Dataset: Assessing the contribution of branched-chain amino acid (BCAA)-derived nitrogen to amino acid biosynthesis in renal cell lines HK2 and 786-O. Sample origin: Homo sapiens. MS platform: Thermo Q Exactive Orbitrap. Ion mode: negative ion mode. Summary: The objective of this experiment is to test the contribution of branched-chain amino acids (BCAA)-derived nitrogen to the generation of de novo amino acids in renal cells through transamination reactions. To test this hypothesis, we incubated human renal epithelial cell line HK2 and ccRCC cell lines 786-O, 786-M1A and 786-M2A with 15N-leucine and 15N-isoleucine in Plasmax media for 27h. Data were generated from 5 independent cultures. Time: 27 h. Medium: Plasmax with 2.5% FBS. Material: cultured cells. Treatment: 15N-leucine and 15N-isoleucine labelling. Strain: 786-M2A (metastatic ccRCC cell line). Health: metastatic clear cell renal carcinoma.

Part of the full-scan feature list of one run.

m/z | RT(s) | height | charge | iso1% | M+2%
471.146 | 573 | 1.0e5 | - | - | -
666.248 | 573 | 8.6e4 | - | - | -
359.072 | 573 | 6.3e4 | - | - | -
109.040 | 573 | 5.7e4 | - | - | -
103.999 | 575 | 6.1e5 | - | - | -
155.059 | 575 | 5.1e5 | 1 | 9 | -
95.980 | 575 | 4.7e5 | - | - | -
575.198 | 575 | 3.6e5 | 1 | 23 | -
411.164 | 575 | 3.5e5 | 1 | 15 | -
85.029 | 575 | 3.2e5 | - | - | -
110.072 | 575 | 3.1e5 | - | - | -
154.056 | 575 | 3.0e5 | - | - | -
316.116 | 575 | 2.8e5 | - | - | -
181.027 | 575 | 2.7e5 | - | - | -
219.003 | 575 | 2.5e5 | - | - | -
156.066 | 575 | 2.4e5 | - | - | -
402.077 | 575 | 2.1e5 | - | - | -
154.040 | 575 | 1.5e5 | - | - | -
303.096 | 575 | 1.3e5 | - | - | -
219.164 | 575 | 9.7e4 | - | - | -
154.051 | 575 | 8.4e4 | - | - | -
86.025 | 575 | 7.9e4 | - | - | -
545.221 | 575 | 7.7e4 | - | - | -
309.171 | 575 | 5.7e4 | - | - | -
253.987 | 575 | 5.6e4 | - | - | -
557.187 | 575 | 5.5e4 | - | - | -
302.100 | 576 | 8.8e5 | 1 | 10 | -
239.140 | 576 | 8.5e5 | - | - | -
428.108 | 576 | 7.4e5 | 1 | 14 | -
129.092 | 576 | 6.5e5 | - | - | -
108.012 | 576 | 5.4e5 | - | - | -
331.113 | 576 | 5.2e5 | - | - | -
340.077 | 576 | 3.7e5 | - | - | -
513.197 | 576 | 3.5e5 | 1 | 21 | -
300.085 | 576 | 3.3e5 | 1 | 12 | -
309.131 | 576 | 2.3e5 | - | - | -
193.035 | 576 | 2.1e5 | - | - | -
254.988 | 576 | 2.1e5 | - | - | -
125.001 | 576 | 1.9e5 | - | - | -
251.960 | 576 | 1.8e5 | - | - | -
295.102 | 576 | 1.1e5 | - | - | -
253.958 | 576 | 1.1e5 | - | - | -
79.526 | 576 | 9.7e4 | - | - | -
423.156 | 576 | 8.6e4 | - | - | -
352.083 | 576 | 5.6e4 | - | - | -
169.098 | 577 | 7.0e5 | 1 | 13 | -
230.019 | 577 | 6.1e5 | - | - | -
176.044 | 577 | 3.9e5 | - | - | -
213.016 | 577 | 2.9e5 | - | - | -
154.080 | 577 | 1.2e5 | - | - | -
299.100 | 577 | 1.1e5 | - | - | -
442.124 | 577 | 1.1e5 | - | - | -
154.045 | 577 | 5.9e4 | - | - | -
242.079 | 579 | 6.8e5 | 1 | 7 | -
207.003 | 579 | 2.1e5 | - | - | -
78.958 | 579 | 2.0e5 | - | - | -
171.000 | 579 | 1.5e5 | - | - | -
228.064 | 579 | 1.4e5 | - | - | -
78.959 | 579 | 1.3e5 | - | - | -
244.118 | 579 | 9.0e4 | - | - | -
226.963 | 579 | 8.4e4 | - | - | -
211.133 | 579 | 7.7e4 | - | - | -
276.970 | 579 | 6.9e4 | - | - | -
121.029 | 580 | 7.8e5 | - | - | -
293.175 | 580 | 6.4e5 | - | - | -
183.082 | 580 | 5.5e5 | - | - | -
288.075 | 580 | 4.9e5 | 1 | 12 | -
152.995 | 580 | 3.7e5 | - | - | -
381.109 | 580 | 2.6e5 | - | - | -
360.069 | 580 | 2.5e5 | - | - | -
146.024 | 580 | 2.4e5 | - | - | -
318.115 | 580 | 2.4e5 | - | - | -
294.069 | 580 | 2.1e5 | - | - | -
282.091 | 580 | 2.1e5 | - | - | -
597.180 | 580 | 1.9e5 | 1 | 25 | -
258.038 | 580 | 1.4e5 | - | - | -
288.048 | 580 | 1.4e5 | - | - | -
214.970 | 580 | 1.1e5 | - | - | -
108.056 | 580 | 6.7e4 | - | - | -
142.051 | 580 | 6.7e4 | - | - | -
118.041 | 580 | 6.3e4 | - | - | -
318.149 | 580 | 6.0e4 | - | - | -
232.980 | 580 | 5.6e4 | - | - | -
261.063 | 581 | 2.6e5 | - | - | -
154.069 | 581 | 2.3e5 | - | - | -
221.118 | 581 | 1.9e5 | - | - | -
365.114 | 581 | 1.8e5 | - | - | -
194.082 | 581 | 1.1e5 | - | - | -
171.030 | 581 | 8.5e4 | - | - | -
170.983 | 581 | 6.7e4 | - | - | -
110.008 | 581 | 6.6e4 | - | - | -
321.103 | 581 | 6.5e4 | - | - | -
138.019 | 582 | 5.5e5 | - | - | -
285.063 | 582 | 4.2e5 | 1 | 9 | -
168.050 | 582 | 9.9e4 | - | - | -
681.161 | 582 | 6.6e4 | - | - | -
130.087 | 582 | 5.9e4 | - | - | -
134.865 | 584 | 9.2e5 | - | - | -
292.072 | 584 | 7.3e5 | - | - | -
208.934 | 584 | 6.1e5 | - | - | -
136.863 | 584 | 4.5e5 | - | - | -
287.052 | 584 | 4.5e5 | - | - | -
210.931 | 584 | 2.9e5 | - | - | -
286.911 | 584 | 1.6e5 | - | - | -
187.097 | 584 | 5.9e4 | - | - | -
281.977 | 585 | 8.2e5 | - | - | -
154.057 | 585 | 1.6e5 | - | - | -
420.118 | 585 | 1.1e5 | - | - | -
282.976 | 585 | 9.7e4 | - | - | -
283.973 | 585 | 9.5e4 | - | - | -
428.214 | 585 | 7.1e4 | - | - | -
239.014 | 585 | 7.0e4 | - | - | -
148.005 | 585 | 6.9e4 | - | - | -
255.009 | 585 | 6.4e4 | - | - | -
217.057 | 585 | 5.7e4 | - | - | -
223.108 | 585 | 5.4e4 | - | - | -
105.936 | 586 | 5.0e5 | - | - | -
94.993 | 586 | 1.2e5 | - | - | -
406.004 | 586 | 7.2e4 | - | - | -
239.039 | 587 | 3.5e5 | - | - | -
96.977 | 587 | 3.3e5 | - | - | -
164.035 | 587 | 3.1e5 | - | - | -
359.954 | 587 | 1.0e5 | - | - | -
446.041 | 587 | 8.0e4 | - | - | -
187.061 | 587 | 7.6e4 | - | - | -
121.029 | 589 | 7.6e5 | - | - | -
116.928 | 589 | 6.9e5 | - | - | -
297.972 | 589 | 1.6e5 | - | - | -
196.054 | 589 | 6.6e4 | - | - | -
374.093 | 590 | 6.8e4 | - | - | -
191.128 | 590 | 5.8e4 | - | - | -
84.009 | 591 | 5.4e5 | - | - | -
208.984 | 591 | 1.3e5 | - | - | -
95.980 | 592 | 4.8e5 | - | - | -
76.970 | 592 | 3.5e5 | - | - | -
286.911 | 592 | 1.2e5 | - | - | -
288.908 | 592 | 7.9e4 | - | - | -
258.981 | 592 | 5.8e4 | - | - | -
116.928 | 594 | 7.9e5 | - | - | -
228.931 | 594 | 2.0e5 | - | - | -
334.895 | 594 | 8.2e4 | - | - | -
222.914 | 594 | 7.2e4 | - | - | -
206.949 | 594 | 6.0e4 | - | - | -
302.072 | 595 | 9.7e4 | - | - | -
219.166 | 595 | 8.9e4 | - | - | -
105.936 | 596 | 6.0e5 | - | - | -
128.035 | 596 | 4.9e5 | - | - | -
96.977 | 596 | 3.3e5 | - | - | -
80.917 | 598 | 1.8e5 | - | - | -
142.917 | 598 | 1.1e5 | - | - | -
143.915 | 598 | 8.9e4 | - | - | -
276.063 | 598 | 6.7e4 | - | - | -
116.928 | 599 | 7.8e5 | - | - | -
138.019 | 599 | 5.1e5 | - | - | -
155.946 | 599 | 1.5e5 | - | - | -
239.077 | 599 | 1.3e5 | - | - | -
325.125 | 600 | 3.1e5 | 1 | 13 | -
313.000 | 600 | 1.4e5 | - | - | -
93.019 | 600 | 1.3e5 | - | - | -
292.058 | 600 | 9.7e4 | - | - | -
457.167 | 600 | 6.1e4 | - | - | -
121.029 | 601 | 7.4e5 | - | - | -
322.113 | 601 | 3.7e5 | 1 | 12 | -
145.055 | 601 | 2.5e5 | - | - | -
357.076 | 601 | 1.6e5 | - | - | -
145.042 | 601 | 1.3e5 | - | - | -
385.146 | 603 | 3.2e5 | 1 | 16 | -
403.555 | 603 | 2.1e5 | 2 | 41 | -
240.143 | 603 | 1.4e5 | - | - | -
201.019 | 603 | 1.3e5 | - | - | -
397.069 | 603 | 1.1e5 | - | - | -
525.127 | 603 | 5.5e4 | - | - | -
84.009 | 604 | 5.0e5 | - | - | -
397.004 | 604 | 3.4e5 | - | - | -
320.026 | 604 | 2.1e5 | - | - | -
125.035 | 604 | 1.7e5 | - | - | -
107.025 | 604 | 1.1e5 | - | - | -
300.131 | 604 | 8.3e4 | - | - | -
503.145 | 604 | 7.8e4 | - | - | -
109.040 | 604 | 7.0e4 | - | - | -
230.039 | 605 | 7.1e5 | - | - | -
146.059 | 605 | 3.3e5 | - | - | -
207.036 | 605 | 2.9e5 | - | - | -
291.131 | 605 | 2.6e5 | 1 | 12 | -
335.094 | 605 | 1.8e5 | - | - | -
101.072 | 605 | 1.4e5 | - | - | -
481.163 | 605 | 8.5e4 | - | - | -
145.080 | 606 | 2.3e5 | - | - | -
145.045 | 606 | 2.2e5 | - | - | -
273.008 | 606 | 1.9e5 | - | - | -
321.023 | 606 | 1.4e5 | - | - | -
110.024 | 606 | 8.3e4 | - | - | -
113.035 | 608 | 5.0e5 | - | - | -
305.011 | 608 | 3.5e5 | - | - | -
114.019 | 608 | 3.5e5 | - | - | -
107.934 | 608 | 3.3e5 | - | - | -
76.970 | 608 | 3.3e5 | - | - | -
145.066 | 608 | 2.2e5 | - | - | -
229.044 | 608 | 1.7e5 | - | - | -
154.087 | 608 | 1.3e5 | - | - | -
